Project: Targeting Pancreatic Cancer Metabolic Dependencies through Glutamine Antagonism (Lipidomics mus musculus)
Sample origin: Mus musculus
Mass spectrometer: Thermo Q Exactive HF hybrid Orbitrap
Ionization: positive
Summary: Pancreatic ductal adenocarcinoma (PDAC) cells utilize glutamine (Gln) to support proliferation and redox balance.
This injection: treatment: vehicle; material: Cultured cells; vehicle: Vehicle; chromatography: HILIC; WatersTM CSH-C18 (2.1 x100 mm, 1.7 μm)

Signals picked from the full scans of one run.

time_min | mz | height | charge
13.09 | 810.5986 | 4.0e4 | 1
13.09 | 845.4640 | 3.3e4 | 1
13.09 | 575.5033 | 3.3e4 | 1
13.09 | 991.5016 | 3.0e4 | -
13.09 | 1031.5117 | 2.1e4 | -
13.09 | 1015.5475 | 1.5e4 | -
13.09 | 1012.5037 | 1.4e4 | -
13.11 | 899.5501 | 2.2e4 | -
13.11 | 830.5462 | 1.5e4 | -
13.11 | 1076.4800 | 1.4e4 | -
13.13 | 742.5362 | 9.2e4 | 1
13.13 | 754.5358 | 3.7e4 | 1
13.13 | 827.5136 | 2.4e4 | -
13.13 | 700.5282 | 1.6e4 | -
13.15 | 796.5852 | 7.6e4 | 1
13.15 | 868.6425 | 3.9e4 | 1
13.15 | 662.5125 | 1.6e4 | -
13.18 | 808.5859 | 1.9e5 | 1
13.18 | 810.5024 | 1.3e5 | 1
13.18 | 792.6116 | 8.2e4 | 1
13.18 | 830.5675 | 2.9e4 | 1
13.18 | 698.5129 | 1.4e4 | -
13.20 | 895.4800 | 4.0e4 | 1
13.20 | 802.5583 | 1.8e4 | -
13.20 | 814.5933 | 1.7e4 | -
13.20 | 908.4701 | 1.7e4 | -
13.22 | 834.6008 | 5.2e4 | 1
13.22 | 512.5039 | 4.7e4 | -
13.22 | 534.4859 | 4.0e4 | -
13.22 | 712.5280 | 3.7e4 | 1
13.22 | 712.4893 | 1.9e4 | -
13.22 | 617.5508 | 1.6e4 | -
13.24 | 840.5882 | 1.2e5 | 1
13.24 | 862.5568 | 4.8e4 | 1
13.24 | 840.5720 | 4.4e4 | -
13.24 | 884.5387 | 2.4e4 | -
13.24 | 925.5655 | 2.3e4 | -
13.24 | 814.5366 | 2.3e4 | -
13.26 | 792.5544 | 8.0e4 | 1
13.26 | 823.5186 | 3.2e4 | -
13.26 | 754.5155 | 2.6e4 | -
13.26 | 699.2550 | 2.0e4 | -
13.29 | 860.5726 | 2.0e5 | 1
13.29 | 811.6662 | 1.6e5 | 1
13.29 | 791.5696 | 9.8e4 | 1
13.29 | 814.5583 | 6.8e4 | -
13.29 | 833.5543 | 5.6e4 | -
13.29 | 774.6115 | 4.8e4 | -
13.29 | 857.5983 | 3.1e4 | -
13.29 | 895.5449 | 2.5e4 | -
13.29 | 876.5468 | 2.4e4 | -
13.29 | 547.4003 | 2.2e4 | -
13.29 | 600.4685 | 1.7e4 | -
13.29 | 783.0231 | 1.6e4 | -
13.29 | 468.3894 | 1.6e4 | -
13.29 | 637.3055 | 1.4e4 | -
13.31 | 788.5563 | 1.9e5 | 1
13.31 | 750.6121 | 1.9e5 | 1
13.31 | 704.5590 | 1.3e5 | 1
13.31 | 792.4915 | 1.2e5 | 1
13.31 | 799.5186 | 1.0e5 | 1
13.31 | 730.5149 | 7.7e4 | -
13.31 | 762.6004 | 5.7e4 | 1
13.31 | 461.2855 | 4.9e4 | -
13.31 | 745.0689 | 4.7e4 | -
13.31 | 790.5731 | 4.6e4 | -
13.31 | 824.6272 | 4.3e4 | -
13.31 | 891.5443 | 4.2e4 | -
13.31 | 796.5442 | 4.2e4 | 1
13.31 | 877.4689 | 3.1e4 | -
13.31 | 819.6299 | 3.0e4 | -
13.31 | 726.5413 | 2.7e4 | -
13.31 | 774.5653 | 1.5e4 | -
13.33 | 806.5664 | 1.9e5 | 1
13.33 | 404.2357 | 5.6e4 | -
13.33 | 842.6379 | 5.4e4 | -
13.33 | 826.5097 | 1.9e4 | -
13.33 | 464.3734 | 1.7e4 | -
13.35 | 853.5288 | 7.7e4 | 1
13.35 | 804.6223 | 6.5e4 | -
13.35 | 374.3261 | 1.9e4 | -
13.35 | 394.3009 | 1.7e4 | -
13.37 | 994.5217 | 9.2e4 | 1
13.37 | 736.5852 | 8.9e4 | 1
13.37 | 903.5274 | 6.0e4 | -
13.37 | 850.6431 | 3.0e4 | -
13.37 | 967.5021 | 2.7e4 | -
13.37 | 842.5779 | 1.5e4 | -
13.37 | 462.2889 | 1.5e4 | -
13.37 | 369.2381 | 1.4e4 | -
13.39 | 730.5743 | 1.1e5 | 1
13.39 | 698.5118 | 1.0e5 | 1
13.39 | 814.5720 | 9.2e4 | 1
13.39 | 631.5661 | 5.4e4 | -
13.41 | 764.5565 | 7.3e4 | -
13.41 | 788.6163 | 3.8e4 | -
13.41 | 875.6008 | 2.2e4 | -
13.41 | 897.5820 | 1.7e4 | -
13.41 | 540.4471 | 1.5e4 | -
13.44 | 796.5249 | 1.3e5 | 1
13.44 | 796.5867 | 8.1e4 | 1
13.44 | 818.5072 | 5.4e4 | 1
13.44 | 560.5013 | 2.6e4 | -
13.44 | 773.6182 | 2.1e4 | -
13.44 | 860.5062 | 2.0e4 | -
13.44 | 383.2637 | 1.8e4 | -
13.46 | 832.5818 | 9.4e4 | 1
13.46 | 764.5197 | 6.6e4 | 1
13.46 | 756.5899 | 6.2e4 | 1
13.46 | 879.5443 | 5.9e4 | -
13.46 | 524.5035 | 4.9e4 | -
13.46 | 425.2870 | 4.8e4 | -
13.46 | 538.5191 | 3.3e4 | -
13.46 | 462.3614 | 2.3e4 | -
13.46 | 526.4312 | 2.2e4 | -
13.46 | 356.3350 | 1.8e4 | -
13.48 | 825.5334 | 1.8e5 | 1
13.48 | 822.5593 | 5.6e4 | 1
13.48 | 582.5564 | 5.4e4 | -
13.48 | 868.6537 | 3.4e4 | -
13.48 | 570.4574 | 2.5e4 | -
13.48 | 554.1755 | 2.4e4 | -
13.48 | 590.4261 | 1.9e4 | -
13.50 | 830.6370 | 1.7e5 | -
13.50 | 818.6053 | 1.6e5 | -
13.50 | 756.5298 | 1.4e5 | 1
13.50 | 1530.1060 | 1.0e5 | -
13.50 | 828.5057 | 8.2e4 | -
13.50 | 822.5995 | 7.4e4 | -
13.50 | 919.4993 | 5.4e4 | -
13.50 | 774.6121 | 5.4e4 | 1
13.50 | 856.5038 | 5.2e4 | -
13.50 | 816.5415 | 5.0e4 | -
13.50 | 798.5324 | 4.8e4 | -
13.50 | 741.0582 | 4.3e4 | -
13.50 | 718.2327 | 4.0e4 | -
13.50 | 941.4814 | 3.9e4 | -
13.50 | 1193.8062 | 3.5e4 | -
13.50 | 378.2483 | 2.8e4 | -
13.50 | 548.9158 | 2.3e4 | -
13.50 | 463.1303 | 2.1e4 | -
13.50 | 405.3471 | 1.8e4 | -
13.50 | 533.4031 | 1.7e4 | -
13.50 | 614.4834 | 1.5e4 | -
13.50 | 628.1952 | 1.4e4 | -
13.53 | 816.5739 | 2.0e5 | 1
13.53 | 419.2749 | 1.3e5 | 1
13.53 | 726.5424 | 7.1e4 | -
13.53 | 1194.8151 | 4.4e4 | 1
13.53 | 754.5374 | 4.1e4 | -
13.53 | 500.3217 | 2.6e4 | -
13.53 | 529.3918 | 2.3e4 | -
13.53 | 630.5100 | 1.9e4 | -
13.53 | 915.5839 | 1.8e4 | -
13.53 | 512.4156 | 1.7e4 | -
13.53 | 404.3084 | 1.5e4 | -
13.56 | 766.5389 | 1.9e5 | 1
13.56 | 762.6005 | 9.4e4 | 1
13.56 | 806.5456 | 7.0e4 | -
13.56 | 540.3167 | 2.7e4 | -
13.56 | 758.2215 | 2.2e4 | -
13.56 | 681.5776 | 1.9e4 | -
13.56 | 496.4205 | 1.4e4 | -
13.58 | 851.5488 | 1.2e5 | 1
13.58 | 782.5454 | 7.9e4 | 1
13.58 | 704.5588 | 7.6e4 | 1
13.58 | 716.5224 | 7.5e4 | -
13.58 | 875.5487 | 6.0e4 | 1
13.58 | 765.5608 | 4.3e4 | -
13.58 | 824.5304 | 3.7e4 | -
13.58 | 848.5751 | 3.1e4 | -
13.58 | 482.4049 | 2.8e4 | -
13.58 | 779.0736 | 2.6e4 | -
13.58 | 806.6048 | 2.2e4 | -
13.58 | 431.1783 | 2.1e4 | -
13.58 | 520.3115 | 1.8e4 | -
13.60 | 820.5222 | 1.1e5 | -
13.60 | 821.5261 | 1.1e5 | 1
13.60 | 362.2251 | 7.5e4 | -
13.60 | 701.5308 | 7.2e4 | -
13.60 | 758.4836 | 2.9e4 | -
13.60 | 351.2502 | 1.9e4 | -
13.60 | 502.3737 | 1.6e4 | -
13.62 | 711.5668 | 1.4e5 | -
13.62 | 901.5651 | 9.8e4 | -
13.62 | 832.5610 | 7.0e4 | 1
13.62 | 892.5986 | 5.1e4 | -
13.62 | 469.3285 | 4.3e4 | -
13.62 | 537.5239 | 2.2e4 | -
13.62 | 728.4949 | 1.8e4 | -
13.62 | 702.2133 | 1.7e4 | -
13.62 | 642.4406 | 1.4e4 | -
13.65 | 764.6141 | 3.9e4 | -
13.65 | 455.3117 | 1.9e4 | -
13.67 | 704.5227 | 1.1e5 | 1
13.67 | 853.4684 | 5.2e4 | -
13.67 | 878.6743 | 5.0e4 | -
13.67 | 806.6260 | 3.0e4 | 1
13.67 | 844.6424 | 2.5e4 | -
13.67 | 714.5879 | 2.1e4 | -
